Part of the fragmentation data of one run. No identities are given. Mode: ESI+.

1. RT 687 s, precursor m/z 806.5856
[146.983, 9]
[226.949, 2]
[603.540, 3]
[625.524, 4]
[670.612, 100]
[671.616, 51]
[672.625, 11]
[673.618, 4]
[749.510, 3]

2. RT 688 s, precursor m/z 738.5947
[184.073, 13]
[670.607, 100]
[671.608, 48]
[672.613, 9]

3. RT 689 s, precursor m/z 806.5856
[146.982, 4]
[603.528, 2]
[625.503, 2]
[670.607, 100]
[671.611, 49]
[672.614, 13]

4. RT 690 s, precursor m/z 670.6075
[311.291, 1]
[670.606, 100]

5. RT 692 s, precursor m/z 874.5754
[146.979, 4]
[158.963, 100]
[226.952, 97]
[227.959, 6]
[670.524, 5]
[670.607, 41]
[671.614, 19]
[672.610, 8]
[808.578, 6]
[809.583, 5]

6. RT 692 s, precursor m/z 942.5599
[146.982, 2]
[158.965, 26]
[159.966, 2]
[226.951, 100]
[227.956, 5]
[294.940, 11]
[670.606, 17]
[671.598, 7]
[672.605, 4]

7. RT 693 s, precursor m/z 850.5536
[146.982, 90]
[158.962, 40]
[226.949, 23]
[577.525, 24]
[599.503, 45]
[600.501, 22]
[644.592, 25]
[723.496, 62]
[782.571, 100]
[783.567, 45]

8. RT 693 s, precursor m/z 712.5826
[421.236, 4]
[644.433, 4]
[644.594, 100]
[645.602, 38]
[646.595, 10]

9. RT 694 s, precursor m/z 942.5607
[146.985, 2]
[158.967, 26]
[226.951, 100]
[227.953, 3]
[228.956, 2]
[294.941, 11]
[670.542, 6]
[670.613, 14]
[671.606, 8]

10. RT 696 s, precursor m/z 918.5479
[146.985, 41]
[158.962, 35]
[226.952, 100]
[599.497, 22]
[600.506, 12]
[644.599, 24]
[723.501, 38]
[724.495, 16]
[782.571, 64]
[783.561, 26]

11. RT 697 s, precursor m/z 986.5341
[146.981, 21]
[158.967, 25]
[226.953, 100]
[294.937, 11]
[365.138, 11]
[599.513, 13]
[723.494, 20]
[724.483, 12]
[782.571, 68]
[783.575, 27]

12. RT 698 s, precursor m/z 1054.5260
[146.985, 20]
[158.964, 16]
[226.953, 100]
[294.938, 19]
[362.931, 14]
[599.518, 13]
[723.506, 18]
[782.568, 66]
[783.572, 34]
[850.566, 10]

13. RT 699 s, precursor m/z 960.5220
[146.969, 9]
[226.962, 16]
[337.106, 13]
[697.440, 12]
[697.490, 38]
[698.493, 21]
[756.442, 9]
[756.551, 100]
[757.561, 41]
[758.567, 16]

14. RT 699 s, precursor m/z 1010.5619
[158.963, 22]
[226.953, 100]
[227.956, 8]
[294.943, 13]
[362.936, 7]
[365.112, 9]
[365.144, 6]
[644.599, 5]
[670.603, 12]
[756.552, 5]

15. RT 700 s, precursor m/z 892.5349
[146.981, 55]
[551.496, 17]
[573.488, 28]
[574.501, 14]
[697.480, 49]
[698.460, 12]
[698.494, 15]
[756.555, 100]
[757.561, 45]
[758.551, 16]

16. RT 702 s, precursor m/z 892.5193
[146.981, 62]
[226.951, 20]
[551.504, 25]
[573.485, 35]
[574.492, 16]
[697.483, 50]
[698.471, 17]
[756.352, 13]
[756.555, 100]
[757.552, 62]

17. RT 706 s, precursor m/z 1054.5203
[146.983, 21]
[226.951, 44]
[430.911, 11]
[599.509, 13]
[723.496, 20]
[724.497, 13]
[782.564, 100]
[783.467, 13]
[783.572, 48]
[784.566, 11]

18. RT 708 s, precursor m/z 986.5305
[146.980, 21]
[226.950, 16]
[577.519, 10]
[599.468, 10]
[599.499, 11]
[600.510, 9]
[723.491, 23]
[782.567, 100]
[783.570, 40]
[784.558, 14]

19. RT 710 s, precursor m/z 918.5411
[146.981, 49]
[226.952, 19]
[577.519, 13]
[578.522, 13]
[599.503, 32]
[600.496, 13]
[723.495, 41]
[724.500, 21]
[782.564, 100]
[783.566, 35]

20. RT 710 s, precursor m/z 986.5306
[146.979, 28]
[158.965, 9]
[226.946, 21]
[577.523, 8]
[599.489, 16]
[723.496, 26]
[724.500, 15]
[782.573, 100]
[783.578, 53]
[784.569, 17]

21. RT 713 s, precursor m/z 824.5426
[146.982, 100]
[226.948, 11]
[551.503, 17]
[573.484, 36]
[574.468, 14]
[697.471, 37]
[698.468, 13]
[756.551, 66]
[757.552, 31]
[758.558, 11]

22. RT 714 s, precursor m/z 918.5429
[146.982, 74]
[226.952, 14]
[577.522, 17]
[599.505, 44]
[600.506, 25]
[723.491, 49]
[724.495, 20]
[782.566, 100]
[783.450, 11]
[783.564, 54]

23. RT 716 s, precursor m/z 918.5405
[146.981, 57]
[226.947, 11]
[577.509, 12]
[599.495, 38]
[600.500, 18]
[723.479, 38]
[724.496, 17]
[782.563, 100]
[783.574, 40]
[784.584, 11]

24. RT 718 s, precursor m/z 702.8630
[158.964, 20]
[162.051, 2]
[184.038, 2]
[184.069, 5]
[226.950, 100]
[294.938, 7]
[362.850, 2]
[362.923, 10]
[364.932, 3]
[700.637, 3]

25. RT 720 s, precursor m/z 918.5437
[146.981, 75]
[164.993, 10]
[577.523, 17]
[599.505, 38]
[600.507, 15]
[723.494, 45]
[724.502, 23]
[782.574, 100]
[783.569, 52]
[784.555, 11]

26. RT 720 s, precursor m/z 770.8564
[146.981, 19]
[158.966, 19]
[184.073, 12]
[185.076, 4]
[226.950, 100]
[294.941, 6]
[362.923, 12]
[430.902, 5]
[498.904, 4]
[756.530, 4]

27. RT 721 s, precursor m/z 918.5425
[146.981, 58]
[226.950, 13]
[577.517, 18]
[599.498, 34]
[600.509, 29]
[723.485, 32]
[724.503, 23]
[782.436, 15]
[782.562, 100]
[783.569, 49]

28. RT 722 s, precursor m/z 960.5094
[146.979, 30]
[158.965, 14]
[226.952, 34]
[573.488, 17]
[697.478, 28]
[698.462, 9]
[698.485, 11]
[756.550, 100]
[757.552, 42]
[782.571, 12]

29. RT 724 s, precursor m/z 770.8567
[146.982, 32]
[158.964, 20]
[184.072, 35]
[185.070, 7]
[226.951, 100]
[294.938, 9]
[362.914, 13]
[430.915, 12]
[600.497, 5]
[756.557, 5]

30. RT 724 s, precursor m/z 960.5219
[146.983, 27]
[158.963, 23]
[226.950, 81]
[574.474, 12]
[697.475, 29]
[698.464, 19]
[756.548, 100]
[757.551, 50]
[758.561, 25]
[782.550, 12]

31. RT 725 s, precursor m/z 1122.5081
[146.982, 18]
[184.072, 9]
[226.953, 19]
[362.932, 11]
[723.483, 17]
[756.522, 13]
[782.568, 100]
[783.574, 46]
[784.584, 11]
[850.553, 15]

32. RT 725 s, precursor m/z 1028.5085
[146.981, 25]
[226.955, 47]
[573.484, 17]
[697.437, 24]
[697.481, 34]
[698.479, 17]
[756.553, 100]
[757.492, 26]
[757.557, 70]
[782.569, 25]

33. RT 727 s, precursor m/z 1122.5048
[146.986, 16]
[184.074, 24]
[226.951, 12]
[723.485, 19]
[756.563, 29]
[782.562, 100]
[783.568, 41]
[784.590, 11]
[850.544, 16]
[851.562, 14]

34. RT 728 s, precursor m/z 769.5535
[146.981, 78]
[184.072, 100]
[226.949, 46]
[599.508, 15]
[600.503, 16]
[697.480, 17]
[723.504, 28]
[724.502, 14]
[756.549, 46]
[757.550, 25]

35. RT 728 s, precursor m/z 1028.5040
[146.982, 19]
[362.912, 10]
[573.478, 15]
[599.491, 8]
[697.466, 16]
[698.482, 16]
[756.549, 100]
[757.552, 49]
[758.540, 13]
[782.563, 26]

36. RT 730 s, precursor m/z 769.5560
[146.980, 65]
[184.072, 100]
[226.950, 21]
[573.472, 16]
[599.500, 21]
[697.472, 24]
[723.482, 32]
[724.504, 12]
[756.552, 64]
[757.555, 26]

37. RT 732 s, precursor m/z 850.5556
[146.981, 63]
[577.521, 22]
[578.520, 8]
[599.501, 39]
[600.503, 19]
[723.493, 55]
[724.496, 21]
[782.566, 100]
[783.567, 44]
[784.573, 12]

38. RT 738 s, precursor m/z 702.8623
[124.998, 3]
[158.964, 25]
[184.020, 5]
[184.072, 100]
[185.081, 4]
[226.950, 87]
[294.935, 5]
[362.925, 12]
[430.863, 2]
[430.907, 5]

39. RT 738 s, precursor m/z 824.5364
[146.981, 100]
[226.951, 24]
[551.491, 17]
[552.499, 15]
[573.484, 30]
[574.485, 27]
[697.471, 62]
[698.476, 20]
[756.550, 85]
[757.553, 55]

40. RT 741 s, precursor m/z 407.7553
[124.999, 18]
[163.016, 59]
[184.072, 37]
[331.214, 20]
[335.166, 27]
[337.159, 22]
[347.181, 18]
[353.168, 27]
[354.196, 21]
[355.192, 100]

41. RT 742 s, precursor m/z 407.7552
[125.001, 18]
[163.014, 44]
[184.073, 28]
[313.203, 26]
[331.214, 73]
[332.222, 27]
[335.170, 22]
[337.183, 28]
[355.192, 100]
[356.187, 17]

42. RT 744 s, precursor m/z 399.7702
[115.962, 16]
[125.000, 13]
[133.974, 18]
[181.027, 13]
[184.076, 28]
[331.214, 35]
[339.147, 12]
[339.219, 100]
[340.226, 30]
[357.232, 41]

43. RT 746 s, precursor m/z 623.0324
[331.950, 12]
[393.967, 19]
[413.975, 12]
[415.972, 15]
[455.985, 25]
[475.992, 25]
[477.985, 43]
[540.006, 100]
[558.020, 34]
[623.030, 88]

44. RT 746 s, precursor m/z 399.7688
[115.962, 10]
[124.998, 9]
[163.015, 24]
[184.073, 22]
[216.981, 10]
[321.198, 12]
[331.207, 21]
[339.219, 100]
[340.221, 16]
[357.231, 40]

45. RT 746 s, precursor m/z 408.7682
[125.000, 20]
[163.017, 21]
[184.071, 11]
[295.194, 11]
[313.201, 30]
[331.219, 100]
[332.207, 14]
[335.165, 20]
[355.150, 10]
[355.190, 35]

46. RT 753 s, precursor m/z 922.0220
[224.947, 3]
[301.145, 12]
[302.141, 3]
[309.357, 3]
[311.940, 3]
[386.849, 3]
[622.025, 6]
[653.686, 4]
[789.993, 5]
[922.017, 100]

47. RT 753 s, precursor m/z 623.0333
[331.956, 13]
[393.969, 21]
[413.977, 17]
[415.969, 13]
[455.989, 20]
[475.994, 22]
[477.991, 40]
[540.005, 100]
[558.015, 37]
[623.031, 87]

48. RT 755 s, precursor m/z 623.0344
[331.955, 15]
[393.972, 24]
[413.977, 19]
[455.988, 22]
[475.992, 26]
[477.986, 39]
[540.006, 100]
[541.011, 15]
[558.017, 31]
[623.035, 91]

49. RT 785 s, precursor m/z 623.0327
[331.952, 14]
[393.971, 23]
[413.976, 18]
[415.974, 15]
[455.984, 20]
[475.993, 25]
[477.989, 39]
[540.005, 100]
[558.016, 35]
[623.032, 85]

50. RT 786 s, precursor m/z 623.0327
[393.971, 23]
[413.976, 16]
[415.973, 13]
[455.988, 21]
[475.993, 24]
[477.989, 39]
[540.005, 100]
[541.006, 12]
[558.015, 34]
[623.033, 88]

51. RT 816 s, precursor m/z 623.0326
[331.952, 14]
[393.969, 25]
[413.978, 17]
[415.974, 16]
[455.987, 22]
[475.995, 27]
[477.990, 42]
[540.006, 100]
[558.018, 39]
[623.034, 100]

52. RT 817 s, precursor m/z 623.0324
[331.955, 15]
[393.971, 23]
[413.978, 17]
[415.971, 14]
[455.986, 23]
[475.993, 26]
[477.991, 39]
[540.005, 99]
[558.016, 35]
[623.032, 100]

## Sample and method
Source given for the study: animalia
Acquired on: maXis
Preparation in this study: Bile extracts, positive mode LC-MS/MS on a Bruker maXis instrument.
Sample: method: positive mode LC-MS/MS, maXis; material: bile
Data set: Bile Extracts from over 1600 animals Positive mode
